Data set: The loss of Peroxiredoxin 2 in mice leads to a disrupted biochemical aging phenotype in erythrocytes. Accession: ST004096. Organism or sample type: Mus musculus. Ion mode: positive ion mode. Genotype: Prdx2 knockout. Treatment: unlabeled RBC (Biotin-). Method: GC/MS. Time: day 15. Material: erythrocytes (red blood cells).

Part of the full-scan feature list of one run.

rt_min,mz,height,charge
4.87,107.1,8.6e4,-
4.87,90.2,6.7e4,-
4.87,209.1,1.0e5,-
4.87,50.4,6.6e4,-
4.88,193.1,1.0e5,-
4.88,146.0,6.8e4,-
4.89,188.1,2.9e5,1
4.89,116.1,7.7e4,-
4.89,56.1,3.0e5,-
4.89,141.8,1.4e5,-
4.89,61.0,8.2e4,-
4.89,87.1,7.6e4,-
4.89,68.1,7.0e4,-
4.90,71.1,1.1e5,-
4.90,195.2,2.3e5,1
4.90,120.2,9.6e4,-
4.90,100.9,9.0e4,-
4.90,167.2,8.2e4,-
4.92,191.2,1.3e5,-
4.93,204.2,2.9e5,-
4.93,59.1,2.7e5,-
4.93,145.5,2.7e5,-
4.93,176.1,2.5e5,1
4.93,131.0,1.8e5,-
4.93,58.1,1.7e5,-
4.93,133.0,1.5e5,-
4.93,86.3,1.2e5,-
4.93,117.1,1.1e5,-
4.93,80.9,9.7e4,-
4.93,175.6,8.6e4,-
4.93,132.1,8.5e4,-
4.93,206.3,7.4e4,-
4.93,80.0,7.2e4,-
4.93,205.9,6.3e4,-
4.93,146.3,1.9e5,-
4.93,105.0,9.7e4,-
4.93,87.1,6.5e4,-
4.93,100.1,2.2e5,-
4.94,267.0,1.4e5,-
4.94,115.1,1.2e5,-
4.94,116.0,7.8e4,-
4.94,170.1,6.7e4,-
4.96,68.7,1.3e5,-
4.97,267.2,8.6e4,-
5.00,192.0,1.8e5,-
5.00,147.9,8.5e4,-
5.00,281.1,1.6e5,-
5.01,56.1,8.7e4,-
5.01,82.2,8.2e4,-
5.01,71.6,7.7e4,-
5.01,187.6,7.0e4,-
5.02,59.1,1.3e5,-
5.02,131.0,1.2e5,-
5.02,280.7,9.6e4,-
5.02,86.2,7.6e4,-
5.02,100.0,7.5e4,-
5.02,74.1,2.0e5,-
5.02,144.2,1.2e5,-
5.02,131.2,9.4e4,-
5.02,58.1,8.4e4,-
5.02,203.3,8.2e4,-
5.02,173.2,6.7e4,-
5.03,70.0,7.3e4,-
5.03,71.0,6.7e4,-
5.04,269.1,1.4e5,-
5.04,354.7,1.4e5,-
5.04,354.0,1.0e5,-
5.04,358.2,8.7e4,-
5.04,56.2,7.6e4,-
5.04,268.1,2.7e5,-
5.04,208.2,1.7e5,-
5.04,250.9,8.3e4,-
5.04,249.1,8.0e4,-
5.04,145.8,6.6e4,-
5.04,265.4,6.3e4,-
5.05,266.2,7.5e4,-
5.05,251.2,7.5e4,-
5.05,146.3,1.5e5,-
5.05,89.1,7.6e4,-
5.06,144.2,9.4e4,-
5.06,192.3,8.1e4,-
5.07,170.1,7.5e4,-
5.09,116.0,1.8e5,-
5.09,100.2,1.7e5,-
5.09,186.2,7.0e4,-
5.09,157.4,1.3e5,-
5.09,66.3,7.2e4,-
5.09,117.1,6.5e4,-
5.10,70.0,6.8e4,-
5.11,56.1,1.2e5,-
5.11,85.2,1.2e5,-
5.11,58.2,1.1e5,-
5.11,146.1,1.0e5,-
5.11,57.1,7.3e4,-
5.11,84.1,6.8e4,-
5.11,69.0,1.8e5,-
5.11,216.0,1.5e5,-
5.11,59.1,1.3e5,-
5.11,71.2,7.2e4,-
5.11,249.2,6.4e4,-
5.11,188.2,2.2e5,-
5.11,231.1,1.4e5,-
5.11,133.1,1.2e5,-
5.11,130.9,7.6e4,-
5.13,267.1,1.4e5,1
5.13,193.1,1.2e5,-
5.13,149.1,9.3e4,-
5.13,355.0,8.6e4,-
5.13,204.2,7.4e4,-
5.14,190.4,1.2e5,-
5.14,120.0,8.2e4,-
5.16,146.3,1.0e5,-
5.16,204.7,6.3e4,-
5.18,68.5,6.7e4,-
5.18,169.9,6.3e4,-
5.22,281.3,1.0e5,-
5.22,192.1,2.3e5,-
5.23,100.1,1.2e5,-
5.23,242.2,9.4e4,-
5.23,196.2,6.3e4,-
5.23,96.2,7.1e4,-
5.24,72.2,2.8e5,-
5.24,146.3,1.4e5,-
5.25,78.1,6.3e4,-
5.26,191.1,1.2e5,-
5.26,267.1,7.8e4,-
5.26,117.0,7.1e4,-
5.28,221.1,8.5e4,-
5.29,179.2,8.2e4,-
5.29,58.1,8.0e4,-
5.29,96.1,7.5e4,-
5.29,151.1,8.4e4,-
5.29,209.2,1.1e5,-
5.30,193.1,7.3e4,-
5.30,70.1,1.0e5,-
5.30,191.2,9.1e4,-
5.30,71.0,6.9e4,-
5.31,196.2,1.8e5,-
5.31,205.2,7.4e4,-
5.31,84.2,2.8e5,1
5.31,206.3,8.7e4,-
5.31,282.1,1.5e5,-
5.31,130.8,8.2e4,-
5.31,187.9,7.8e4,-
5.31,100.2,6.6e4,-
5.32,281.2,2.6e5,-
5.32,283.2,7.6e4,-
5.32,133.1,1.8e5,-
5.32,216.0,1.6e5,-
5.32,59.1,1.5e5,-
5.32,115.1,1.4e5,-
5.32,145.5,1.3e5,-
5.32,79.1,1.1e5,-
5.32,114.0,1.1e5,-
5.32,66.0,8.6e4,-
5.32,103.0,8.5e4,-
5.32,104.7,8.0e4,-
5.32,131.8,7.3e4,-
5.32,231.2,7.2e4,-
5.32,118.2,6.8e4,-
5.33,78.1,2.7e5,-
5.33,149.2,2.7e5,1
5.33,105.1,2.4e5,-
5.33,188.2,2.0e5,-
5.33,89.0,1.6e5,-
5.33,57.1,1.6e5,-
5.33,51.1,1.4e5,-
5.33,145.8,1.2e5,-
5.33,146.3,1.2e5,-
5.33,63.1,1.1e5,-
5.33,52.1,9.2e4,-
5.33,119.3,9.2e4,-
5.33,117.0,7.5e4,-
5.33,216.4,7.1e4,-
5.33,55.2,6.6e4,-
5.33,90.2,2.8e5,-
5.33,119.0,8.4e4,-
5.33,56.1,7.7e4,-
5.33,106.2,7.1e4,-
5.36,193.0,6.5e4,-
5.36,130.1,1.2e5,-
5.38,146.2,9.2e4,-
5.38,202.4,7.3e4,-
5.38,144.2,2.2e5,-
5.38,188.2,2.0e5,-
5.38,189.1,8.8e4,-
5.39,145.2,8.7e4,-
5.39,191.9,6.6e4,-
5.39,211.1,8.6e4,-
5.40,133.1,1.3e5,-
5.40,163.2,7.9e4,-
5.42,192.2,1.7e5,-
5.42,159.2,1.8e5,1
5.42,171.0,8.9e4,-
5.42,117.1,8.4e4,-
5.42,261.0,7.6e4,-
5.42,143.1,7.4e4,-
5.42,86.0,7.3e4,-
5.43,220.4,2.9e5,-
5.43,191.1,2.5e5,-
